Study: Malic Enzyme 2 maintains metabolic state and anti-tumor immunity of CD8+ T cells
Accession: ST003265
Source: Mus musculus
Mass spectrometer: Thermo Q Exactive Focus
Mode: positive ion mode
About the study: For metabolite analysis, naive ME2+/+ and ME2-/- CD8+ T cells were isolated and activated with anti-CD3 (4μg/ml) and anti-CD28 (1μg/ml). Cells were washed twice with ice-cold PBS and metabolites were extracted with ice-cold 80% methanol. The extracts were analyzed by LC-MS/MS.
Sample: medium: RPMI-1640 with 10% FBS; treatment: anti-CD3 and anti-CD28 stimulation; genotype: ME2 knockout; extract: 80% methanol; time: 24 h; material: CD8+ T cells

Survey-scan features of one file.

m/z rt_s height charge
338.806 866 2.7e5 -
249.072 866 2.3e5 -
176.023 866 1.9e5 -
112.978 866 1.8e5 -
188.896 866 1.8e5 -
218.034 866 1.5e5 -
220.913 866 1.4e5 -
75.100 866 1.4e5 -
133.134 866 1.4e5 -
139.018 866 1.3e5 -
159.016 866 1.3e5 -
377.053 867 9.9e5 -
489.115 867 7.1e5 -
335.074 867 6.4e5 -
362.063 867 5.5e5 -
159.088 867 3.1e5 -
97.991 867 3.0e5 -
129.102 867 2.2e5 -
234.869 867 2.0e5 -
196.868 867 2.0e5 -
167.048 867 1.7e5 -
116.071 867 1.4e5 -
80.954 867 1.3e5 -
362.015 868 9.6e5 -
339.097 868 8.2e5 -
120.102 868 5.1e5 -
115.123 868 3.3e5 -
141.113 868 3.1e5 -
118.123 868 2.6e5 -
113.107 868 2.5e5 -
184.073 868 2.4e5 -
138.968 868 2.0e5 -
97.076 868 1.8e5 -
70.065 868 1.7e5 -
280.162 868 1.3e5 -
90.091 868 1.2e5 -
102.091 868 1.2e5 -
294.855 870 1.9e6 -
346.041 870 1.9e6 -
144.927 870 1.3e6 -
424.102 870 1.1e6 -
361.079 870 9.7e5 -
118.086 870 8.0e5 -
195.968 870 7.8e5 -
174.160 870 7.7e5 -
469.049 870 7.2e5 -
316.837 870 6.8e5 -
112.051 870 3.9e5 -
338.342 870 2.5e5 -
198.989 870 1.8e5 -
139.123 870 1.7e5 -
130.159 870 1.2e5 -
98.984 871 1.5e6 -
414.813 871 1.3e6 -
218.984 871 1.1e6 -
275.935 871 1.1e6 -
256.899 871 1.1e6 -
177.958 871 1.1e6 -
149.023 871 8.4e5 -
237.979 871 7.5e5 -
283.019 871 6.1e5 -
160.920 871 5.6e5 -
430.862 871 4.5e5 -
332.885 871 3.7e5 -
354.876 871 3.2e5 -
330.073 871 2.3e5 -
222.001 871 2.1e5 -
87.092 871 2.1e5 -
119.086 871 1.6e5 -
199.169 871 1.3e5 -
616.777 873 1.1e6 -
376.849 873 9.4e5 -
354.867 873 8.4e5 -
256.890 873 8.0e5 -
376.857 873 6.8e5 -
280.879 873 6.6e5 -
163.039 873 6.4e5 -
280.964 873 6.3e5 -
182.902 873 5.6e5 -
116.011 873 5.5e5 -
302.946 873 4.9e5 -
474.825 873 4.9e5 -
452.843 873 4.3e5 -
274.900 873 3.8e5 -
196.961 873 2.8e5 -
259.961 873 2.0e5 -
436.879 874 2.1e6 -
638.758 874 1.8e6 -
324.928 874 1.6e6 -
556.838 874 1.5e6 -
676.797 874 1.4e6 -
496.817 874 1.2e6 -
758.717 874 1.2e6 -
796.755 874 1.1e6 -
260.870 874 1.0e6 -
218.934 874 8.6e5 -
346.910 874 7.6e5 -
654.815 874 7.4e5 -
202.886 874 7.1e5 -
534.856 874 7.0e5 -
496.807 874 6.4e5 -
380.858 874 5.2e5 -
998.633 874 5.2e5 -
322.874 874 4.6e5 -
400.837 874 3.8e5 -
236.945 874 3.4e5 -
111.092 874 1.9e5 -
743.746 874 1.4e5 -
698.779 875 2.4e6 -
862.701 875 2.1e6 -
420.821 875 2.0e6 -
840.719 875 1.7e6 -
442.803 875 1.4e6 -
982.660 875 1.3e6 -
818.737 875 1.3e6 -
384.870 875 1.3e6 -
906.665 875 1.1e6 -
960.678 875 1.0e6 -
591.960 875 7.8e5 -
660.740 875 7.1e5 -
916.714 875 6.9e5 -
398.831 875 6.7e5 -
344.827 875 6.7e5 -
504.829 875 6.4e5 -
170.058 875 5.5e5 -
602.806 875 3.5e5 -
242.878 875 2.9e5 -
744.748 875 2.6e5 -
786.706 876 2.2e6 -
264.911 876 1.9e6 -
322.845 876 1.8e6 -
472.000 876 1.8e6 -
808.688 876 1.6e6 -
608.789 876 1.6e6 -
884.683 876 1.6e6 -
750.730 876 1.5e6 -
540.781 876 1.2e6 -
286.893 876 1.0e6 -
928.646 876 9.4e5 -
830.671 876 7.6e5 -
248.912 876 7.5e5 -
493.982 876 7.3e5 -
464.785 876 6.5e5 -
586.807 876 6.3e5 -
562.763 876 6.2e5 -
892.670 876 6.2e5 -
346.889 876 6.1e5 -
802.681 876 5.8e5 -
214.021 876 4.1e5 -
748.665 876 1.4e5 -
532.794 877 2.1e6 -
688.729 877 2.1e6 -
350.835 877 2.0e6 -
710.711 877 1.7e6 -
144.985 877 1.5e6 -
630.771 877 1.5e6 -
772.712 877 1.3e6 -
166.934 877 1.2e6 -
390.853 877 1.2e6 -
488.830 877 1.1e6 -
728.748 877 1.1e6 -
346.863 877 1.1e6 -
714.754 877 1.1e6 -
612.735 877 1.1e6 -
144.952 877 9.5e5 -
652.753 877 9.2e5 -
360.875 877 8.5e5 -
674.735 877 8.3e5 -
406.852 877 8.2e5 -
374.858 877 6.9e5 -
736.735 877 6.8e5 -
794.694 877 6.6e5 -
192.040 877 6.5e5 -
594.795 877 6.1e5 -
572.812 877 6.1e5 -
692.772 877 5.7e5 -
224.951 877 5.3e5 -
324.881 877 4.7e5 -
369.866 877 4.6e5 -
777.082 877 4.5e5 -
748.708 877 4.3e5 -
428.834 877 4.0e5 -
745.705 877 2.5e5 -
508.833 878 2.2e6 -
412.835 878 2.0e6 -
266.878 878 1.8e6 -
368.845 878 1.7e6 -
576.841 878 1.5e6 -
554.776 878 1.3e6 -
344.910 878 1.2e6 -
510.812 878 1.1e6 -
614.798 878 1.1e6 -
322.919 878 1.0e6 -
516.820 878 9.6e5 -
474.835 878 8.4e5 -
164.934 878 8.4e5 -
634.800 878 8.3e5 -
672.755 878 8.2e5 -
799.064 878 7.5e5 -
821.046 878 6.7e5 -
300.937 878 4.8e5 -
164.959 878 4.3e5 -
747.725 878 2.4e5 -
745.051 879 2.1e5 1
740.765 879 1.9e5 1
202.969 879 2.3e6 -
266.897 879 2.0e6 -
612.818 879 1.7e6 -
200.006 879 1.6e6 -
314.920 879 1.6e6 -
552.797 879 1.5e6 -
232.917 879 1.5e6 -
701.087 879 1.5e6 -
494.838 879 1.5e6 -
178.024 879 1.4e6 -
448.895 879 1.3e6 -
694.821 879 1.3e6 -
636.862 879 1.2e6 -
306.954 879 1.0e6 -
156.042 879 9.9e5 -
486.851 879 9.2e5 -
432.838 879 9.0e5 -
450.848 879 7.5e5 -
723.069 879 7.4e5 -
696.800 879 5.9e5 -
332.869 879 5.9e5 -
423.826 879 5.5e5 -
270.894 879 4.8e5 -
426.904 879 4.1e5 -
740.806 879 4.0e5 -
308.933 881 1.5e6 -
254.899 881 1.5e6 -
494.922 881 1.4e6 -
389.877 881 6.3e5 -
742.829 881 3.3e5 -
336.902 882 2.1e6 -
268.988 882 2.1e6 -
425.908 882 1.8e6 -
656.865 882 1.5e6 -
718.865 882 1.2e6 -
303.991 882 1.1e6 -
740.847 882 7.6e5 -
411.943 882 7.2e5 -
186.990 883 2.4e6 -
702.892 883 2.4e6 -
595.922 883 2.3e6 -
716.886 883 2.2e6 -
447.890 883 2.0e6 -
348.991 883 1.9e6 -
283.967 883 1.7e6 -
658.845 883 1.4e6 -
469.872 883 1.4e6 -
269.994 883 1.2e6 -
578.437 883 1.2e6 -
208.976 883 1.0e6 -
453.898 884 2.0e6 -
723.952 884 1.8e6 -
641.949 884 1.8e6 -
575.976 884 1.8e6 -
677.924 884 1.4e6 -
537.435 884 1.4e6 -
535.901 884 1.4e6 -
820.871 884 1.3e6 -
657.980 884 1.3e6 -
576.924 884 1.2e6 -
478.927 884 1.2e6 -
617.904 884 1.1e6 -
474.912 884 9.2e5 -
527.936 884 7.8e5 -
747.914 884 7.0e5 -
739.900 884 2.4e5 -
742.400 885 1.4e5 -
598.907 885 2.3e6 -
619.480 885 1.9e6 -
566.497 885 1.7e6 -
578.478 885 1.7e6 -
591.910 885 1.6e6 -
313.936 885 1.6e6 -
619.438 885 1.5e6 -
484.452 885 1.4e6 -
568.937 885 1.4e6 -
455.431 885 1.3e6 -
537.476 885 1.3e6 -
493.946 885 1.3e6 -
234.918 885 1.2e6 -
805.955 885 1.2e6 -
699.907 885 1.1e6 -
438.916 885 9.7e5 -
550.908 885 8.7e5 -
742.883 886 6.6e5 -
744.393 886 1.5e5 -
714.914 887 1.9e6 -
486.446 887 1.8e6 -
781.994 887 1.8e6 -
496.475 887 1.8e6 -
549.458 887 1.5e6 -
738.869 887 1.4e6 -
585.936 887 1.4e6 -
762.913 888 2.3e6 -
415.922 888 1.9e6 -
755.916 888 1.9e6 -
703.435 888 1.9e6 -
582.912 888 1.8e6 -
515.928 888 1.6e6 -
391.961 888 1.4e6 -
458.945 888 1.4e6 -
597.917 888 1.4e6 -
507.958 888 1.4e6 -
742.443 888 1.4e6 -
878.920 888 1.3e6 -
704.871 888 1.3e6 -
500.908 888 1.1e6 -
294.964 888 9.6e5 -
672.463 888 9.5e5 -
520.919 888 8.9e5 -
748.907 888 8.4e5 -
744.936 888 7.6e5 -
456.924 889 2.4e6 -
784.895 889 2.1e6 -
106.996 889 2.0e6 -
212.972 889 2.0e6 -
658.927 889 1.4e6 -
575.949 889 1.4e6 -
567.906 889 1.1e6 -
180.978 890 2.2e6 -
679.935 890 1.8e6 -
679.919 890 1.8e6 -
540.948 890 1.7e6 -
748.992 890 1.4e6 -
742.484 890 9.5e5 -
744.886 890 1.4e5 -
529.985 891 2.5e6 -
531.961 891 2.5e6 -
597.931 891 2.3e6 -
527.448 891 2.2e6 -
269.058 891 1.5e6 -
105.007 891 1.4e6 -
508.003 891 1.3e6 -
718.923 892 1.8e6 -
617.913 892 1.6e6 -
761.937 892 1.6e6 -
527.936 892 1.5e6 -
719.931 892 1.5e6 -
949.485 892 1.5e6 -
739.940 893 1.8e5 -
366.975 893 2.5e6 -
924.939 893 2.5e6 -
695.967 893 2.0e6 -
104.977 893 1.6e6 -
551.954 893 1.3e6 -
632.911 893 1.3e6 -
844.916 893 1.2e6 -
186.960 893 1.2e6 -
486.976 893 1.0e6 -
740.488 893 6.3e5 -
679.473 895 2.5e6 -
685.935 895 2.4e6 -
814.459 895 2.3e6 -
268.938 895 2.3e6 -
654.966 895 2.1e6 -
548.960 895 2.1e6 -
642.944 895 2.0e6 -
514.982 895 2.0e6 -
674.456 895 2.0e6 -
837.918 895 1.9e6 -
796.917 895 1.7e6 -
920.463 895 1.0e6 -
739.983 895 9.2e5 -
740.970 895 7.4e5 -
743.891 895 7.3e5 -
736.969 896 2.5e6 -
703.435 896 1.8e6 -
720.474 896 1.8e6 -
855.460 896 1.5e6 -
473.922 896 1.4e6 -
294.964 896 1.4e6 -
683.945 896 1.3e6 -
561.484 896 1.1e6 -
456.882 896 1.0e6 -
493.007 896 1.0e6 -
740.931 896 6.6e5 -
867.441 897 1.4e6 -
520.482 897 1.4e6 -
474.466 897 1.4e6 -
748.949 897 1.3e6 -
602.486 897 1.2e6 -
502.980 897 1.1e6 -
720.055 898 2.5e6 -
458.970 898 2.0e6 -
803.021 898 1.5e6 -
740.970 898 8.0e5 -
547.509 899 2.4e6 -
585.485 899 2.2e6 -
269.060 899 2.2e6 -
699.535 899 2.2e6 -
595.974 899 1.9e6 -
645.936 899 1.9e6 -
629.512 899 1.7e6 -
843.475 899 1.5e6 -
521.928 899 1.4e6 -
